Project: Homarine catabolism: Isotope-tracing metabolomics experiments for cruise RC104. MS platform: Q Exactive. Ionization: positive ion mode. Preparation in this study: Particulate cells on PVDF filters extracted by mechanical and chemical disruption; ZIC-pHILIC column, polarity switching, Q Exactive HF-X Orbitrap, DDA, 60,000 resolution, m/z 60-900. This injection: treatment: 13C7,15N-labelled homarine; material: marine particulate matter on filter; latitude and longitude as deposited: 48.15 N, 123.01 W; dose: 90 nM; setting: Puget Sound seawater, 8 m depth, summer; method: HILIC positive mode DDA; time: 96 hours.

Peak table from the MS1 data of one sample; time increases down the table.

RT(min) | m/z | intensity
14.40 | 364.9445 | 1.5e4
14.40 | 304.9772 | 1.3e4
14.40 | 327.9931 | 1.1e4
14.40 | 166.0733 | 9.0e3
14.43 | 74.0329 | 9.0e3
14.45 | 95.0244 | 3.0e4
14.47 | 95.0495 | 5.0e4
14.47 | 215.0890 | 3.2e4
14.47 | 379.9376 | 2.3e4
14.47 | 83.0393 | 1.4e4
14.47 | 274.2737 | 1.2e4
14.47 | 116.1071 | 9.4e3
14.47 | 123.0553 | 8.7e3
14.50 | 470.8809 | 4.1e4
14.50 | 396.9134 | 3.5e4
14.50 | 363.9600 | 2.8e4
14.50 | 91.5428 | 2.6e4
14.50 | 477.9050 | 2.5e4
14.50 | 235.9379 | 1.5e4
14.50 | 91.0547 | 1.3e4
14.50 | 234.1850 | 1.3e4
14.52 | 262.0340 | 7.9e4
14.52 | 146.9802 | 6.8e4
14.52 | 220.0235 | 3.6e4
14.52 | 177.9480 | 3.5e4
14.52 | 551.8722 | 2.1e4
14.52 | 464.8765 | 2.0e4
14.52 | 134.0340 | 1.8e4
14.52 | 256.2631 | 1.7e4
14.52 | 228.2320 | 1.6e4
14.52 | 231.9937 | 1.5e4
14.52 | 368.9124 | 1.3e4
14.54 | 690.9702 | 2.4e4
14.54 | 179.0096 | 2.3e4
14.54 | 111.5410 | 2.1e4
14.54 | 261.0368 | 1.9e4
14.54 | 205.9937 | 1.7e4
14.54 | 133.4255 | 1.5e4
14.54 | 294.9914 | 1.3e4
14.54 | 219.0473 | 9.6e3
